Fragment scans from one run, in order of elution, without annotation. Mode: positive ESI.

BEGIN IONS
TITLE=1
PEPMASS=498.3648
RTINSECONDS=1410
103.038 100
481.339 61
295.173 48
341.175 47
498.365 28
273.241 20
482.351 17
482.434 14
435.331 11
323.162 11
133.084 10
496.292 10
342.186 9
104.042 8
END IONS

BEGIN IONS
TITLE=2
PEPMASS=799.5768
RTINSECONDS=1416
355.262 100
373.273 98
374.275 48
356.266 45
764.551 17
763.547 14
799.575 13
357.266 8
375.273 7
765.545 6
391.282 6
782.573 6
337.253 6
313.213 4
END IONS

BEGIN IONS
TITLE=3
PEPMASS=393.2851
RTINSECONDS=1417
103.045 100
391.239 100
105.086 90
277.196 90
376.182 90
342.191 76
358.230 73
331.136 71
274.036 69
282.095 69
345.087 66
278.138 61
332.117 61
359.126 61
END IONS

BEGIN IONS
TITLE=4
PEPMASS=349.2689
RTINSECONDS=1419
262.171 100
134.086 93
101.050 82
273.125 82
310.132 82
332.171 80
95.052 78
284.085 78
335.281 78
126.037 76
99.004 75
104.042 73
147.095 71
289.070 67
END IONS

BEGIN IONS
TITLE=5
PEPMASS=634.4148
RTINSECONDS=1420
634.414 100
617.388 23
505.260 16
103.036 13
618.389 9
277.215 7
321.240 6
506.276 3
323.172 3
619.370 2
279.138 2
121.059 2
278.219 2
322.252 2
END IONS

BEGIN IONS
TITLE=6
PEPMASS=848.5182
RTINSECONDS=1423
832.474 100
105.064 65
848.523 45
353.238 40
267.014 38
103.045 37
438.281 36
439.161 33
550.431 29
701.298 29
607.352 27
265.071 26
277.138 26
307.199 26
END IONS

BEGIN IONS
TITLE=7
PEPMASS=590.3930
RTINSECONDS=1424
590.388 100
461.238 40
103.038 28
573.360 27
277.214 20
321.243 14
574.357 11
462.234 11
329.195 8
415.243 5
279.145 4
323.180 4
588.349 4
278.218 4
END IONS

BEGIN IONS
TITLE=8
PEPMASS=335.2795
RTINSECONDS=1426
261.271 100
316.209 98
93.059 90
290.285 82
204.125 80
277.193 74
96.037 71
284.220 71
291.240 71
107.085 67
116.041 55
319.136 55
319.232 55
276.188 51
END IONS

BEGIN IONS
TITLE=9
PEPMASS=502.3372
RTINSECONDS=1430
373.187 100
103.035 30
502.339 29
277.214 26
374.186 24
309.166 13
485.313 10
321.241 10
369.243 9
327.177 8
486.301 8
278.203 7
91.048 6
483.458 6
END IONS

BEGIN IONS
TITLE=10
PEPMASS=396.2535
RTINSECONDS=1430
396.256 100
364.232 78
379.301 36
106.079 30
365.222 28
394.251 26
117.076 24
133.082 22
271.083 22
123.101 21
361.261 20
141.154 19
131.082 19
98.095 18
END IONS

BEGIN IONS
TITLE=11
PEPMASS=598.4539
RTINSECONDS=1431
598.446 100
581.428 34
311.292 32
355.263 21
582.434 20
356.260 13
115.073 11
563.455 10
99.073 10
455.319 9
292.213 8
109.120 8
379.081 7
117.088 7
END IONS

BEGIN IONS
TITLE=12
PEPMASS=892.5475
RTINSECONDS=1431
544.361 100
355.261 93
105.066 29
356.257 11
375.211 9
370.237 8
771.539 7
106.075 7
373.252 7
859.462 5
877.535 5
488.096 5
549.390 5
133.081 5
END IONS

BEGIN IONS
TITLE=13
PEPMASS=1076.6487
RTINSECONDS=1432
549.319 100
550.321 41
413.267 16
551.323 8
414.270 5
546.361 3
548.393 3
356.267 3
545.365 2
547.376 2
END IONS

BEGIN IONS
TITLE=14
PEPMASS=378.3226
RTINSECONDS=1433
145.120 100
343.262 74
271.210 41
376.207 39
289.244 30
361.299 25
325.251 21
105.057 17
358.269 14
344.258 12
95.078 12
119.069 11
314.108 11
122.050 10
END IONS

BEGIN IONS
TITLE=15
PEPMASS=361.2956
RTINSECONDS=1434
105.030 100
103.048 54
342.194 44
110.091 38
271.208 29
359.179 29
345.217 26
342.089 23
272.110 19
94.066 18
107.058 18
297.158 18
343.082 18
329.037 17
END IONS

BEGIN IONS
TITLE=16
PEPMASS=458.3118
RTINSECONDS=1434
329.158 100
103.039 25
330.165 19
283.152 18
458.313 16
331.246 16
443.293 13
277.203 9
265.146 8
121.058 7
438.421 6
289.222 6
135.078 5
321.245 5
END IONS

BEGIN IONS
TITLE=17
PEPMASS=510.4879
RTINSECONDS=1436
510.488 100
355.268 24
339.262 23
492.472 19
494.455 16
476.316 13
508.297 10
353.250 8
493.475 8
395.300 7
357.284 7
356.249 5
492.313 4
340.273 4
END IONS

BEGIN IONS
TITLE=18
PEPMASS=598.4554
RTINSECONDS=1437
581.427 100
582.418 32
331.243 17
99.070 12
355.257 11
596.367 10
157.120 10
583.417 9
103.034 8
117.085 8
407.310 8
583.340 8
109.079 8
309.212 8
END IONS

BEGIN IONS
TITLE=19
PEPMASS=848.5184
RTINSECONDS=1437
105.071 100
848.519 89
832.488 70
106.069 40
353.208 34
551.490 24
550.319 24
397.242 20
299.247 20
329.179 20
831.468 18
549.295 18
510.484 18
132.088 14
END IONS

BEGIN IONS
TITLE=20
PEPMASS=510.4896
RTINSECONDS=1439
339.265 100
355.262 86
510.483 65
476.319 44
321.257 37
357.275 29
120.042 20
356.269 19
340.274 16
373.267 16
477.313 13
494.321 12
297.219 12
494.448 12
END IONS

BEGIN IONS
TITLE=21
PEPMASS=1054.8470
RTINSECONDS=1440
528.498 100
510.487 79
529.499 34
511.490 30
512.491 6
544.364 6
492.474 5
530.500 5
355.262 5
549.315 2
END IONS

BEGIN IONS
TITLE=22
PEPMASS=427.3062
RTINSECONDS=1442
315.177 100
425.257 90
392.422 78
355.264 74
121.059 53
373.278 49
410.426 46
277.210 43
105.068 42
392.245 28
356.251 26
410.247 26
316.193 24
338.256 23
END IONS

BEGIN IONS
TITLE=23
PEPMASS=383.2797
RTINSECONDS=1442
271.150 100
121.060 34
277.201 30
366.388 27
103.046 25
91.044 24
287.193 23
272.167 22
367.259 18
381.152 18
337.235 15
364.307 15
283.175 14
381.328 14
END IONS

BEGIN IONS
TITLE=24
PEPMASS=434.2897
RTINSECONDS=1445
320.184 100
302.175 52
321.188 19
284.161 19
146.059 10
303.179 9
120.043 7
132.054 6
285.164 3
106.057 2
416.279 2
220.137 2
END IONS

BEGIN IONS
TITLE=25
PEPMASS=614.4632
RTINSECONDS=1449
543.406 100
561.416 86
337.249 50
544.409 37
562.416 37
355.261 22
338.261 21
381.272 13
597.444 13
399.285 12
319.240 10
382.274 7
105.062 7
545.427 7
END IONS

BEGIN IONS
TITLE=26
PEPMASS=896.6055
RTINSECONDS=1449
353.307 100
354.303 82
495.327 69
494.317 65
496.321 33
355.303 25
528.479 19
510.491 9
511.472 8
529.486 8
425.259 7
277.152 6
294.097 6
393.056 6
END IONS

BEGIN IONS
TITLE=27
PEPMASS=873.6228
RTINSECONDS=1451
857.593 100
413.279 93
858.596 86
338.256 55
412.289 49
337.256 34
859.580 33
320.241 27
414.307 27
355.251 21
839.565 21
356.260 13
339.260 12
494.349 12
END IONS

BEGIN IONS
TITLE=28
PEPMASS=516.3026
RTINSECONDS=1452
473.262 100
516.306 81
353.306 38
474.270 31
462.419 18
482.460 14
354.306 14
514.320 9
475.259 8
483.464 8
109.091 7
375.300 7
482.315 6
95.086 6
END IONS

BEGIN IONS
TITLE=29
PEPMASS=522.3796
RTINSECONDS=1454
313.270 100
355.252 72
373.265 66
471.336 40
288.992 39
314.269 38
453.323 37
389.315 33
520.292 32
506.302 28
506.453 28
327.204 27
487.324 26
309.192 23
END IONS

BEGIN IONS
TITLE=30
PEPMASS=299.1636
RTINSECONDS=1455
282.160 100
97.087 84
185.089 70
115.035 67
93.071 63
109.085 61
266.193 55
131.089 50
107.052 42
161.068 42
164.088 42
283.182 39
256.262 38
111.015 23
END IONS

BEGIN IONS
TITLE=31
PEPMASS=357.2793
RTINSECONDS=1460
357.276 100
105.062 10
275.197 9
119.079 8
121.099 7
95.081 7
107.083 7
339.264 7
91.047 6
340.270 5
321.267 4
133.097 4
109.090 3
135.099 2
END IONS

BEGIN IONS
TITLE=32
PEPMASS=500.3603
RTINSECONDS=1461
484.436 100
466.419 41
485.446 18
482.441 17
359.210 12
467.414 11
456.435 8
392.421 8
500.358 7
483.324 7
271.121 7
347.115 7
483.452 7
448.409 6
END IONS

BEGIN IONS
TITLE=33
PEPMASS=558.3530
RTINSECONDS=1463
558.345 100
499.276 67
500.273 22
353.308 5
556.435 4
538.501 3
539.291 3
556.300 3
420.241 3
501.284 3
365.220 2
266.735 2
354.289 2
369.275 2
END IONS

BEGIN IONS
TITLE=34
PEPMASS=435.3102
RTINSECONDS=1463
306.168 100
288.162 37
418.294 35
357.288 25
120.038 21
307.178 21
400.278 15
270.147 14
271.145 11
401.302 10
419.275 10
382.289 7
105.068 7
146.060 7
END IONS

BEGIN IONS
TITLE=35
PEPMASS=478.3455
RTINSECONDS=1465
476.350 100
261.018 99
130.071 82
459.258 81
309.195 80
283.174 77
291.211 73
105.060 72
431.318 69
133.089 66
446.061 66
415.268 62
413.303 61
339.172 60
END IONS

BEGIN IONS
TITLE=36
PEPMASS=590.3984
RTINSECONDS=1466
307.229 100
308.236 22
457.299 18
299.172 12
335.258 10
109.069 10
106.062 9
107.081 9
588.347 9
454.291 8
279.149 7
133.085 7
291.228 7
309.177 7
END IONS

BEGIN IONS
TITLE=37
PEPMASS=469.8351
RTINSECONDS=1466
405.071 100
468.318 64
341.227 55
454.460 55
281.195 41
287.002 41
103.042 38
322.262 37
467.228 37
288.167 35
368.332 33
451.296 32
359.198 31
415.274 30
END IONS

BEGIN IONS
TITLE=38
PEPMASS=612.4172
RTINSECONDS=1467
291.226 100
469.343 81
610.393 69
393.252 64
461.285 63
335.233 58
609.392 54
339.280 49
379.281 48
306.121 45
273.160 44
574.346 41
473.332 40
597.369 40
END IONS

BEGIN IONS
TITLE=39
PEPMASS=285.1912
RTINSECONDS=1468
107.087 100
91.046 85
105.063 83
95.080 70
121.095 48
237.175 40
109.103 34
283.195 30
123.096 29
93.063 25
97.090 24
127.080 24
149.123 24
131.083 23
END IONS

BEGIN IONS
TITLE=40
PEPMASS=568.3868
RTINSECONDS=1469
414.297 100
415.297 25
339.264 11
291.223 6
566.391 4
321.255 4
311.269 3
322.257 3
95.078 3
91.049 3
340.281 3
106.088 3
121.060 2
353.205 2
END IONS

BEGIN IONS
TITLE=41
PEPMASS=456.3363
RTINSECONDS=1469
315.188 100
105.065 98
439.319 87
359.293 87
440.439 76
438.263 65
340.215 65
454.187 65
287.254 63
291.236 63
397.275 63
415.256 63
357.285 61
343.275 60
END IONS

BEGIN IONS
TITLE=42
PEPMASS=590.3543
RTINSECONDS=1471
454.292 100
416.305 52
415.307 30
455.291 23
417.306 17
414.289 10
588.423 8
291.228 8
95.080 5
397.247 5
289.217 5
307.216 5
456.319 4
552.349 4
END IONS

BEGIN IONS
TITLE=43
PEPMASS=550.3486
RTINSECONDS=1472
414.298 100
339.279 42
415.304 27
340.279 14
532.371 14
548.347 13
548.427 10
413.237 9
547.411 8
321.253 8
114.088 7
397.283 7
512.382 7
91.051 7
END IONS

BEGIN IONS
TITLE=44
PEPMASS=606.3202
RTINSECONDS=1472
606.316 100
604.392 3
336.126 2
335.128 2
603.409 2
604.522 2
274.113 2
283.261 2
470.342 2
393.263 1
469.487 1
573.330 1
587.348 1
569.350 1
END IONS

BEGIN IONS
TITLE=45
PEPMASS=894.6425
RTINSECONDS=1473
490.186 100
121.064 98
799.696 98
285.203 93
498.469 89
759.351 82
331.247 81
492.288 81
810.299 77
279.221 75
496.345 75
324.289 74
334.319 68
287.103 67
END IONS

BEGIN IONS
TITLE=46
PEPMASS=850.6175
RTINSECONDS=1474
834.598 100
835.595 60
837.550 30
697.495 22
649.273 20
163.100 20
437.311 20
574.358 19
359.442 18
131.076 18
327.264 18
799.497 18
285.147 17
350.120 17
END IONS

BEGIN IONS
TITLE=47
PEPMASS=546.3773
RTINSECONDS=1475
291.225 100
355.259 96
525.473 64
544.482 34
356.257 30
526.500 25
403.228 22
336.260 18
103.051 17
397.241 16
544.318 16
414.287 15
527.448 15
292.232 13
END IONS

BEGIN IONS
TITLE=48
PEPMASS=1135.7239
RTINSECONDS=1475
568.364 100
414.297 97
569.367 30
415.297 28
339.272 10
550.355 9
570.373 8
590.350 4
432.310 4
591.342 3
551.353 3
321.261 3
1135.713 2
416.305 2
END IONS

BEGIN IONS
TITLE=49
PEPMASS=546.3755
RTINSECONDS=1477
355.261 100
291.230 99
525.466 35
121.065 29
373.276 29
296.131 25
356.267 24
526.479 24
544.487 23
353.225 21
335.259 17
292.244 16
317.236 16
265.164 13
END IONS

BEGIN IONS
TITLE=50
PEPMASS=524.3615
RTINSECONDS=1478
508.472 100
510.484 40
291.234 30
509.470 27
133.089 11
522.296 10
490.463 8
353.228 7
335.254 7
121.061 6
292.230 6
389.262 6
309.179 5
355.235 5
END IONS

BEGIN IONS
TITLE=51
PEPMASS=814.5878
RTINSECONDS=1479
355.260 100
353.247 85
354.248 69
762.536 67
814.582 67
744.527 66
798.547 64
761.535 63
335.232 50
780.544 50
356.268 49
743.522 43
763.531 37
371.258 34
END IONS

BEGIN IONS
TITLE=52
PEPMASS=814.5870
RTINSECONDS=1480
353.250 100
762.532 93
355.262 92
744.523 72
798.564 66
335.238 54
354.248 54
356.265 51
814.585 51
761.536 48
743.524 40
780.547 39
371.257 37
797.551 34
END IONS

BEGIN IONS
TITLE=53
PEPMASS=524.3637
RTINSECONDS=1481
508.469 100
291.231 42
509.472 17
510.485 10
490.455 7
335.256 7
133.084 6
309.198 6
292.234 6
353.215 6
317.243 6
503.297 5
121.064 5
441.272 4
END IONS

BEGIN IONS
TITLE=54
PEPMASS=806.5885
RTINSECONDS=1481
806.585 100
789.571 16
790.540 16
793.509 12
494.323 8
791.576 6
441.274 4
121.061 4
291.215 4
133.085 4
353.209 3
397.240 3
569.438 3
437.322 3
END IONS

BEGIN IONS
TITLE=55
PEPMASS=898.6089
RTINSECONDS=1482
494.333 100
353.302 44
516.314 24
883.628 23
495.355 22
627.504 18
364.159 17
489.171 17
115.090 16
124.072 15
284.185 15
882.557 15
473.273 15
884.621 14
END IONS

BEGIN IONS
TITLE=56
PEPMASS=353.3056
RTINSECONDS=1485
109.100 100
311.222 69
263.085 58
201.050 57
320.191 57
339.255 54
335.283 53
111.041 47
351.176 47
259.125 46
261.175 46
306.275 45
276.142 41
336.193 32
END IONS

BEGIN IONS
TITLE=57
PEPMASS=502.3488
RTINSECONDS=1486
291.230 100
481.475 42
121.064 40
482.484 22
103.052 21
335.255 20
309.186 19
353.225 17
292.232 15
91.048 14
107.050 13
105.066 13
273.211 13
283.178 12
END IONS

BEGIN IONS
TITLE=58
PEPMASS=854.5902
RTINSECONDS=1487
854.592 100
838.575 85
362.215 32
494.312 27
532.301 24
291.221 22
839.557 18
806.149 16
89.053 15
837.617 15
719.449 14
105.084 14
459.265 14
706.515 14
END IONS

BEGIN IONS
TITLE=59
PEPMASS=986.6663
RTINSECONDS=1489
494.323 100
353.305 34
495.325 28
354.307 9
986.664 8
496.327 5
476.311 4
322.311 3
END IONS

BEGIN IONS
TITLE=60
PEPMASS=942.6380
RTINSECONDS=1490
494.325 100
495.315 42
516.312 42
927.607 37
353.312 28
292.241 25
926.601 21
509.292 16
291.227 14
108.074 12
397.232 12
658.795 12
928.609 12
451.269 12
END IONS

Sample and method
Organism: Bacillus velezensis
Instrument: micrOTOF-Q II
Preparation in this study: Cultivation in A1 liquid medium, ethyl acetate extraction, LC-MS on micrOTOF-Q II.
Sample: material: culture extract; extract: ethyl acetate; medium: A1 liquid medium
Study: Dataset Creation from GNPS Molcular Networking - LOTE03
